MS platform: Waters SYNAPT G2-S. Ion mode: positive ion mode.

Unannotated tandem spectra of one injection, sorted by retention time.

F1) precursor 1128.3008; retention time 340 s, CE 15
strong (>30%): 221.0809 281.0446 281.0493 341.0121 355.0640 356.0670 429.0811 1128.2963
medium (5-30%): 73.0467 147.0608 207.0282 222.0821 282.0486 342.0162 430.0792 431.0803 503.0929 1112.2649

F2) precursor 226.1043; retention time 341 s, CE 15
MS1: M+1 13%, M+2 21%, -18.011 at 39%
strong (>30%): 67.0530 120.0830 121.0865 147.8712 196.0731 209.1988 210.0911 212.0635
medium (5-30%): 109.0638 116.0554 135.0776 163.0647 187.1074 192.0818 193.0656 199.0707 199.1476 213.0668

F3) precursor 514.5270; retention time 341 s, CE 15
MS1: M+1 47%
strong (>30%): 422.4660 514.5261
medium (5-30%): 240.2652 423.4694
weak (<5%): 91.0544 159.0611 198.0889 226.2497 241.2694 268.2972 292.0593 347.1491 442.4085 452.1612 468.1545 484.8516 495.7185 502.3170

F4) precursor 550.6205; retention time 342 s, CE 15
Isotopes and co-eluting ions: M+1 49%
strong (>30%): 550.6187
medium (5-30%): 298.3415
weak (<5%): 121.1009 123.0430 149.1307 173.1306 221.1174 279.1682 298.3366 299.3460 315.1830 329.2260 410.2294 508.5415 518.2751 531.1425 533.5128 548.6297

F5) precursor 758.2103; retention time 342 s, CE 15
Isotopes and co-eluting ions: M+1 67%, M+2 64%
strong (>30%): 281.0474 341.0116
medium (5-30%): 73.0450 147.0638 207.0299 221.0804 282.0475 283.0459 342.0127 343.0072 355.0661 415.0293 429.0809 430.0819 503.0916 504.1026 758.2051 758.2211

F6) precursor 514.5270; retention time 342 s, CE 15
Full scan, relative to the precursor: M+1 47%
strong (>30%): 422.4667 514.5266
medium (5-30%): 240.2653 423.4675
weak (<5%): 58.0652 91.0531 223.1323 241.2678 272.0518 309.9539 347.2192 414.2495 417.7019 424.4743 425.1930 429.0234 492.3153 494.4450

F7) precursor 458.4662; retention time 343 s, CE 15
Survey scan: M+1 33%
strong (>30%): 366.4046 458.4646
medium (5-30%): 91.0541 212.2334 367.4088 372.0975
weak (<5%): 65.9475 135.0783 151.1477 175.2178 198.0160 327.0794 341.0135 366.9490 367.4175 368.4149 385.3442 397.1682

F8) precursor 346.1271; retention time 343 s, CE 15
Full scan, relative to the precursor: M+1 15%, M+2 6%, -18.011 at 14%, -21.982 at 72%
strong (>30%): 91.0530 93.0680 107.0482 132.9946 139.0863 145.0621 155.0829 163.0725 165.0894 177.0343 208.0986 211.2059 224.1118 264.8434 268.0570 279.2604 296.0881 310.1049

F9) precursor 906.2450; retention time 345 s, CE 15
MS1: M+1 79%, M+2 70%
strong (>30%): 221.0819 281.0478 341.0135 342.0121 355.0656 356.0663 429.0817 430.0825 906.2465
medium (5-30%): 147.0646 207.0289 266.9928 266.9989 267.9968 282.0485 343.0183 357.0616 431.0782

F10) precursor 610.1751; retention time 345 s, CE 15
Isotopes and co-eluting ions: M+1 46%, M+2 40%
strong (>30%): 221.0852 266.9985 281.0500 355.0637 356.0659
medium (5-30%): 147.0636 207.0290 221.0775 222.0793 265.0142 266.9915 267.9969 283.2622 354.3335 355.0744 414.7111 513.3661 566.6800

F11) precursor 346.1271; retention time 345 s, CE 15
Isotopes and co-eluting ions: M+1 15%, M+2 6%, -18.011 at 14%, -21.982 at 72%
strong (>30%): 107.0853 135.0786 163.0742 163.0788 167.1075 211.2060 226.1015 226.2146 234.0013 254.2445 256.2597 286.0709 294.0716 328.1236
medium (5-30%): 133.0976 196.0436 256.0527 331.1140

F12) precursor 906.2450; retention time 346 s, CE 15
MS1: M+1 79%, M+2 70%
strong (>30%): 207.0296 221.0802 281.0473 341.0143 342.0127 355.0644 429.0816 430.0825 906.2465
medium (5-30%): 73.0460 147.0634 222.0803 266.9926 326.9617 356.0631 357.0681 415.0331 431.0805

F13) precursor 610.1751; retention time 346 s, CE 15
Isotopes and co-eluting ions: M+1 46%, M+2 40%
strong (>30%): 221.0819 266.9936 266.9989 281.0475 355.0640 355.0728 357.0611 400.9758 610.1755
medium (5-30%): 73.0468 147.0649 149.0434 248.9891 313.9321 326.9600 356.0656 513.3656 517.3691

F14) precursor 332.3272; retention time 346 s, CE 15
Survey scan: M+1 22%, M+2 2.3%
strong (>30%): 240.2651 332.3271
medium (5-30%): 91.0536 241.2694
weak (<5%): 92.0565

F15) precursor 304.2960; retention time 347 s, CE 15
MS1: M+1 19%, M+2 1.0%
strong (>30%): 212.2358 304.2957
medium (5-30%): 91.0538 213.2389
weak (<5%): 58.0651 71.0714 92.0560 106.0653 106.0731 121.0986 166.1215 185.0972 189.0565 201.0545 214.2410 234.1284 265.0188 266.9940

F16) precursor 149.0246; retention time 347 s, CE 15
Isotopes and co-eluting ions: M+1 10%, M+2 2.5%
strong (>30%): 95.2453 107.3272 113.0044

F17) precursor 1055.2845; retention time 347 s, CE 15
strong (>30%): 221.0824 281.0461 341.0114 355.0649 429.0828 1055.2784
medium (5-30%): 207.0294 282.0485 341.0191 356.0642 357.0652 400.9738 415.0328 430.0789 431.0811 462.5372 503.1003 505.0964

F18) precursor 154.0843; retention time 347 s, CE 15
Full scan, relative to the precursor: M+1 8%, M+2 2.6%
strong (>30%): 75.8357 95.0610

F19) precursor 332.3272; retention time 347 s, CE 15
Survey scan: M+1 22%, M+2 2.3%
strong (>30%): 240.2653 332.3265
medium (5-30%): 91.0536 241.2695
weak (<5%): 92.0574

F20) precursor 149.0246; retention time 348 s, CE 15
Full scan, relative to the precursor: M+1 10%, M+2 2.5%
strong (>30%): 94.4301 121.0291 133.0092 133.0513

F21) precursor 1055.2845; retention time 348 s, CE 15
strong (>30%): 221.0820 281.0463 341.0118 355.0628 356.0646 429.0820 1055.2865
medium (5-30%): 207.0300 222.0807 266.9951 282.0493 283.0473 329.8504 357.0653 416.0301 430.0808 431.0809 503.0994

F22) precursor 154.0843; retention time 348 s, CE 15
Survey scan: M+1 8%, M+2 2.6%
strong (>30%): 116.0462 137.1036

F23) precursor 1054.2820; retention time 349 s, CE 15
strong (>30%): 221.0807 281.0478 282.0464 341.0140 355.0638 429.0840 1054.2728
medium (5-30%): 207.0293 266.9964 282.0593 342.0144 356.0608 356.0707 357.0610 430.0814 503.0939 504.0983 782.7304

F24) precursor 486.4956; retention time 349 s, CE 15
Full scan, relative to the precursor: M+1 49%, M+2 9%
strong (>30%): 394.4361 486.4965
medium (5-30%): 212.2345 240.2642 395.4415 396.4317 448.2630
weak (<5%): 180.0812 198.1482 230.1505 231.1219 296.0516 333.1385 393.1916 399.3402 451.4924 470.9236 471.9677

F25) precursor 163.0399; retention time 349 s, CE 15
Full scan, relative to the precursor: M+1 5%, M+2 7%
strong (>30%): 81.0323 97.0087 98.0579 121.0265 133.0487 149.0271

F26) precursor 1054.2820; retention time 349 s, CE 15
strong (>30%): 221.0802 281.0468 355.0651 356.0656 1054.2854
medium (5-30%): 147.0644 207.0307 222.0839 266.9968 282.0461 295.0986 341.0123 357.0588 357.0678 415.0331 429.0855 430.0837 503.0981

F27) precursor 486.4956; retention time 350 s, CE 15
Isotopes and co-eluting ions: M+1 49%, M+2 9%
strong (>30%): 394.4353 486.4968
medium (5-30%): 211.0429 212.2331 231.0760 240.2651 256.0954 288.1214 395.4380
weak (<5%): 145.0655 198.2194 213.2389 228.1015 241.2734 288.1158 347.1004 395.9570 411.1133

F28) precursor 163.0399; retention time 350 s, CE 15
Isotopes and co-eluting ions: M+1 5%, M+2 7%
strong (>30%): 65.0374 119.0843 120.9948 139.0529 149.0224
medium (5-30%): 107.1269 121.0312 132.9059 147.0672

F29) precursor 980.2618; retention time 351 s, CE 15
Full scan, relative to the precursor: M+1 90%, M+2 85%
strong (>30%): 221.0808 281.0479 341.0130 355.0661 429.0837 430.0878 980.2645
medium (5-30%): 147.0631 266.9963 282.0486 283.0461 326.9586 342.0120 356.0674 357.0618 415.0324 503.1006 504.0992

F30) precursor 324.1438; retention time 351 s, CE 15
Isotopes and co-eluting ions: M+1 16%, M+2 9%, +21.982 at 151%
strong (>30%): 77.0388 78.9854 96.0793 121.0324 122.0965 134.0959 148.9888 158.0686 169.0670 186.2216 186.9719 188.1066 195.0308 204.1194 218.1164 237.1115 260.1101 283.0425

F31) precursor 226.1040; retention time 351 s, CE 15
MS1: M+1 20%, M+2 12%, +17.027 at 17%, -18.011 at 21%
strong (>30%): 93.0689 107.0841 122.0674 122.0963 143.8683 153.0887 170.0548 210.0861 210.0927 212.1000
medium (5-30%): 67.0544 91.0534 95.0482 98.0571 135.0773 163.0736 180.1030 212.2370

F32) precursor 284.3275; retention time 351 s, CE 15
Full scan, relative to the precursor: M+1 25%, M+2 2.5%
strong (>30%): 166.0849 284.3287
medium (5-30%): 93.0671 105.0673 138.0881 171.0930 181.0737 183.0481 201.9885 203.0326 204.9809 253.0654
weak (<5%): 151.0640 168.0200 201.0541 232.1114 238.1568 251.1497

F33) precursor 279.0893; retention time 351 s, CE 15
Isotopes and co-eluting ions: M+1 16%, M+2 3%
strong (>30%): 201.0447
medium (5-30%): 149.0928 170.0260 171.0330 173.0463 173.0521 193.1205 202.0500 237.1100 264.1343 279.0862 279.0923
weak (<5%): 150.0865 165.1371 219.0571 222.0758 248.9861 264.0862

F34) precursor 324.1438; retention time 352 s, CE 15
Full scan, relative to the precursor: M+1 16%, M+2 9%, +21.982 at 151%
strong (>30%): 96.0794 186.2187 204.1231 308.1281
medium (5-30%): 120.9948 157.0994 179.0699 179.0839 191.1373 205.0504 208.1358 219.1383 223.1395 282.1470 284.1040 309.2186 312.3598 324.1413

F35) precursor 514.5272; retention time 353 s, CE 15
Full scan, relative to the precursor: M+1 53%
strong (>30%): 514.5265
medium (5-30%): 240.2635 422.4632 422.4718 423.4679
weak (<5%): 212.2338 213.2364 226.2472 241.2637 241.2711 241.8798 242.1127 254.0885 319.1342 332.1385 389.7900 419.2335 424.3598

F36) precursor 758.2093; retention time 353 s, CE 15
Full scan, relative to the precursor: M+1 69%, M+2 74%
strong (>30%): 221.0829 281.0482 341.0135 758.2090
medium (5-30%): 73.0463 147.0636 207.0281 282.0474 283.0441 299.0609 326.9574 342.0126 343.0160 355.0634 415.0298 429.0822 503.1003 504.1015

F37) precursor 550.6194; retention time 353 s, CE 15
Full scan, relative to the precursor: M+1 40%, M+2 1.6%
strong (>30%): 550.6192
medium (5-30%): 298.3416
weak (<5%): 109.0566 121.0721 213.0936 299.3445 303.9566 347.3429 352.0515 392.8260 454.1511 458.5172 458.8787 486.1861 498.9179 516.2150 516.2267 534.2404

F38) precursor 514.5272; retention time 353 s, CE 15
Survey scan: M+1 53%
strong (>30%): 422.4652 514.5279
medium (5-30%): 240.2654 423.4697
weak (<5%): 91.0545 198.1459 226.2486 228.1900 242.2692 244.1000 305.1249 320.1454 343.1195 351.0580 351.9349 397.2307 424.4711 446.9836

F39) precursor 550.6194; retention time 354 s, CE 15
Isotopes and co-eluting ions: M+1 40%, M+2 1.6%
strong (>30%): 550.6188
medium (5-30%): 298.3432
weak (<5%): 83.0824 189.0701 214.1423 224.1456 246.1097 253.1940 273.1069 299.3444 320.3307 329.7441 415.8062 420.2971 463.9992 489.3175 493.4414 533.4494

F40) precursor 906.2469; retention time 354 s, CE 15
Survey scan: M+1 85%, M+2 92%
strong (>30%): 221.0822 281.0478 341.0139 342.0141 355.0657 429.0815 906.2413
medium (5-30%): 147.0639 207.0293 326.9598 356.0610 356.0681 357.0579 357.0662 430.0846 431.0817 826.0106 906.2545

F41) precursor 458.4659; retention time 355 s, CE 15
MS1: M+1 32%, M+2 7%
strong (>30%): 366.4022 458.4655
medium (5-30%): 212.2336 367.4052
weak (<5%): 91.0531 135.0808 150.0870 175.1020 187.0380 189.0882 206.1487 213.2374 226.2477 237.1208 356.1913 383.2811 386.1169 399.0833

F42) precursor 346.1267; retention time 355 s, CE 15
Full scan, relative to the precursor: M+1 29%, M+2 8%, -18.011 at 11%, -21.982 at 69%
strong (>30%): 67.0531 79.0526 83.0503 91.0524 93.0675 135.0775 143.8710 163.0708 167.0712 170.0930 188.0376 204.7781 206.8873 209.0785 215.0723 226.2124 242.1298 318.0815

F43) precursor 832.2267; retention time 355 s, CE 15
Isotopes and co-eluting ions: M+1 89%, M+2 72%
strong (>30%): 221.0823 266.9959 281.0479 355.0654 356.0632 357.0616 832.2286
medium (5-30%): 147.0642 207.0311 222.0815 282.0492 326.9615 341.0114 415.0292 429.0829 431.0805 503.0983 504.0958

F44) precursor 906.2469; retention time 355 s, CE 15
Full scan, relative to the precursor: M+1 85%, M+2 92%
strong (>30%): 221.0822 281.0471 341.0137 355.0659 429.0829 906.2438
medium (5-30%): 147.0634 207.0309 222.0830 266.9946 283.0434 295.1017 342.0155 343.0207 356.0653 357.0618 430.0810 431.0823

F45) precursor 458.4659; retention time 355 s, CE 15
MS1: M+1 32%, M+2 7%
strong (>30%): 366.4012 458.4655
medium (5-30%): 212.2356 367.4020
weak (<5%): 91.0516 92.0566 100.0491 165.8157 179.0780 198.1463 219.1506 220.1319 249.1973 267.0783 302.0958 359.1409 367.4117 442.2079

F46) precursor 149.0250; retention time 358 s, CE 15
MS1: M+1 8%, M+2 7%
strong (>30%): 91.0534 106.0642 132.9923 135.0793

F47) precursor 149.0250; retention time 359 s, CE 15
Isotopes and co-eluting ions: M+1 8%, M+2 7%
strong (>30%): 121.0988 133.9967

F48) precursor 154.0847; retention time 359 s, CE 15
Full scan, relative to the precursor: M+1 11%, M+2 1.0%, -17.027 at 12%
strong (>30%): 102.0900
medium (5-30%): 154.0877

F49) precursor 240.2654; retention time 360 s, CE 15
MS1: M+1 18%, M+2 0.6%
strong (>30%): 240.2651
medium (5-30%): 105.0693 128.0627 137.0557 138.0925 140.9667 143.0791 155.0719 157.0788 163.1075 166.1303 181.1012 194.1924 196.0455 212.1225 225.0366 226.0805
weak (<5%): 87.9835

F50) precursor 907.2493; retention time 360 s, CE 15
strong (>30%): 207.0284 221.0828 281.0466 341.0130 342.0161 355.0639 356.0637 357.0610 429.0809 430.0827 907.2453
medium (5-30%): 147.0647 266.9932 282.0477 283.0469 343.0078 358.0606 431.0769

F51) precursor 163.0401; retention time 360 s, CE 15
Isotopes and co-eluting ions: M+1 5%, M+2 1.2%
strong (>30%): 95.0839 122.0756 123.0109 131.0169 135.0286 135.0856 148.0842 149.0219 149.0273

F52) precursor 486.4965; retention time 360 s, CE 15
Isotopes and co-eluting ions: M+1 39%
strong (>30%): 394.4357 486.4980
medium (5-30%): 91.0554 127.0531 180.9767 212.2345 215.1091 226.2514 240.2596 240.2674 245.1176 274.8421 288.1200 333.1422 395.4363 400.9781 456.1537
weak (<5%): 265.1230

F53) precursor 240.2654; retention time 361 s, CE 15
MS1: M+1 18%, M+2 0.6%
strong (>30%): 240.2658
medium (5-30%): 93.0676 105.0676 120.0804 163.0748 166.0766 180.0964 184.0047 185.1353 197.1119 209.0744 224.1081
weak (<5%): 92.0540 122.0964 134.0906 146.0037 173.1319 225.0364

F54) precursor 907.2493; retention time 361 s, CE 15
strong (>30%): 207.0298 221.0801 266.9953 281.0468 281.0544 341.0144 342.0123 343.0096 355.0617 355.0695 356.0649 357.0630 429.0813 430.0854 431.0841 907.2457
medium (5-30%): 147.0629 282.0473

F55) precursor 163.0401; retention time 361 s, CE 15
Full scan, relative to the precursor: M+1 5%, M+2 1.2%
strong (>30%): 77.0377 78.0327 95.0484 95.0623 123.0650 125.0826 146.0317 146.0955 149.0221

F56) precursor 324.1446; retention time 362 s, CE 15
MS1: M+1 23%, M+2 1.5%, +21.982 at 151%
strong (>30%): 92.9157 114.0887 186.2221 186.9724 209.1914 226.1175 278.2014 282.1093 282.2762
medium (5-30%): 110.0596 123.0730 155.0148 161.0259 189.1376 191.1545 217.0815 254.1538 281.0895

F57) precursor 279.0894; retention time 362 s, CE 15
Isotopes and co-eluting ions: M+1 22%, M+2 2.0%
strong (>30%): 201.0443 279.0890
medium (5-30%): 96.0792 105.0673 112.0759 128.0607 137.0756 146.0938 150.0322 158.0959 160.0181 171.0349 173.0508 183.0335 202.0484 217.1120 238.1030 239.0262

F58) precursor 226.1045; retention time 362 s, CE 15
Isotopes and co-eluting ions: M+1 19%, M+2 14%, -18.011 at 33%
strong (>30%): 67.0542 93.0676 96.0792 107.0844 122.0940 130.0640 147.0786 163.0746 178.0619 194.9605 210.0915
medium (5-30%): 132.0883 157.0487 181.0783 181.0842 192.0830 211.0912 212.0523

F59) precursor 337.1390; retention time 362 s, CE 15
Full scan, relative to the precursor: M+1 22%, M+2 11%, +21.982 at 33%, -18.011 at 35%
strong (>30%): 154.0845 182.0787
medium (5-30%): 83.0846 91.0542 155.0860 155.0912 189.0877 279.1271
weak (<5%): 93.0713 98.0576 101.0614 147.0125 150.0530 166.1431 212.1224 216.1234 218.1377 281.1427

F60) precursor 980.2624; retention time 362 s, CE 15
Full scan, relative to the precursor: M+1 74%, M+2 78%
strong (>30%): 221.0823 281.0475 341.0130 355.0660 429.0840 980.2625
medium (5-30%): 73.0453 207.0291 282.0481 283.0478 342.0097 342.0204 356.0660 415.0290 430.0840 503.1003 939.1264 980.2477

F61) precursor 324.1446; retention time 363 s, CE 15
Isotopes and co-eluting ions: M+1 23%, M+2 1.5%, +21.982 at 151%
strong (>30%): 78.9841 94.0739 114.0899 125.0786 148.0841 165.0362 189.0884 204.1174 224.1457 226.8987 231.1132 324.1430
medium (5-30%): 103.0524 124.1067 133.0875 160.1166 189.0995 263.1035

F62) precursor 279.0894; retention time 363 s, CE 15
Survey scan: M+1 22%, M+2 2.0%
strong (>30%): 201.0455 279.0882
medium (5-30%): 109.0767 154.0762 161.0909 173.0505 176.0533 183.0340 186.1008 186.1262 202.0469 202.0549 203.0555 226.1306 234.9720 261.2173 262.0496
weak (<5%): 214.0735

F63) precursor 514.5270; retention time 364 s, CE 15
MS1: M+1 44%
strong (>30%): 422.4657 514.5276
medium (5-30%): 240.2660 423.4698
weak (<5%): 91.0539 190.0757 190.1281 238.0908 241.2705 261.1245 283.2578 286.1383 286.1455 305.1317 353.7127 361.2209 445.7341 474.4423

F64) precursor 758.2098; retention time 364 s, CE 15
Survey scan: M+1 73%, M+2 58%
strong (>30%): 281.0477 341.0139 758.2089
medium (5-30%): 147.0641 207.0293 221.0830 282.0460 282.0512 283.0411 326.9597 342.0138 355.0675 356.0677 415.0300 416.0332 429.0809 503.0998 504.1012

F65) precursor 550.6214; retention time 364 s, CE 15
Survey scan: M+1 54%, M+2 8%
strong (>30%): 550.6212
medium (5-30%): 298.3412
weak (<5%): 81.0678 151.1464 204.0343 222.2780 294.1265 298.0819 316.1669 325.2127 439.1965 440.2584 443.3193 450.7500 489.0860 494.2596 516.3412 531.3928

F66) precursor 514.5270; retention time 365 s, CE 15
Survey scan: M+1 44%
strong (>30%): 422.4667 514.5273
medium (5-30%): 240.2636 423.4676
weak (<5%): 185.0932 187.1121 216.1266 240.8022 241.2693 289.8466 298.7629 303.1587 348.1645 366.2432 386.9720 424.4720 445.6881 453.0220

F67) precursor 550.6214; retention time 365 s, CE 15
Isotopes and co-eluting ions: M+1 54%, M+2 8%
strong (>30%): 550.6202
medium (5-30%): 298.3412
weak (<5%): 109.1002 133.0989 176.1029 204.1000 247.0943 282.6951 298.3506 299.3469 325.2110 349.2164 353.7736 403.8770 408.8103 445.3567 455.4583 471.1685

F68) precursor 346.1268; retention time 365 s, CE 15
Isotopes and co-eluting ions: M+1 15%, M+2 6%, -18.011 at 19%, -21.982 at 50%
strong (>30%): 51.9716 91.0538 93.0689 95.0842 102.0442 107.0506 107.0837 117.0692 135.0786 163.0716 180.0986 181.0842 194.0837 208.0940 211.2037 224.1532 226.1045 255.2855

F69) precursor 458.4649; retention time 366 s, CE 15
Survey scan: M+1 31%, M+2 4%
strong (>30%): 366.4068 458.4653
medium (5-30%): 91.0531 212.2341 213.2394
weak (<5%): 58.0649 135.0815 145.0298 175.1412 228.1017 331.2870 341.0138 361.2634 367.4032 367.4106 379.1678 379.4469 440.0490

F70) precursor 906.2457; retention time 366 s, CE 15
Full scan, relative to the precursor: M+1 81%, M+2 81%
strong (>30%): 221.0835 266.9955 281.0474 341.0125 355.0640 356.0681 429.0838 906.2448
medium (5-30%): 147.0621 207.0294 221.0784 282.0518 283.0464 342.0110 343.0137 356.0600 430.0847 431.0831

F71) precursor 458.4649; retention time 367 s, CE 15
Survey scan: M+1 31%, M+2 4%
strong (>30%): 458.4673
medium (5-30%): 212.2310 212.2370 366.4026 366.4098 367.4107
weak (<5%): 88.9893 149.0952 151.1101 189.0233 198.2210 213.2407 262.1064 279.1307 300.8517 365.0444 366.3572 408.1750

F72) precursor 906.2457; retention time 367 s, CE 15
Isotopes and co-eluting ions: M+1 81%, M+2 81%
strong (>30%): 221.0816 281.0466 341.0135 355.0640 429.0828 906.2423
medium (5-30%): 147.0648 207.0290 222.0826 326.9635 342.0206 343.0117 356.0644 357.0626 415.0298 430.0842 431.0832 906.2592

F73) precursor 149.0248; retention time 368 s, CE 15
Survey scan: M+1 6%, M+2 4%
strong (>30%): 60.1062 79.0553 91.0541
medium (5-30%): 59.0524

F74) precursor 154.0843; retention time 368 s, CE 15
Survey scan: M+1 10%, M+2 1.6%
strong (>30%): 86.3319 108.0794 115.0548 123.5318 139.7051 154.0860
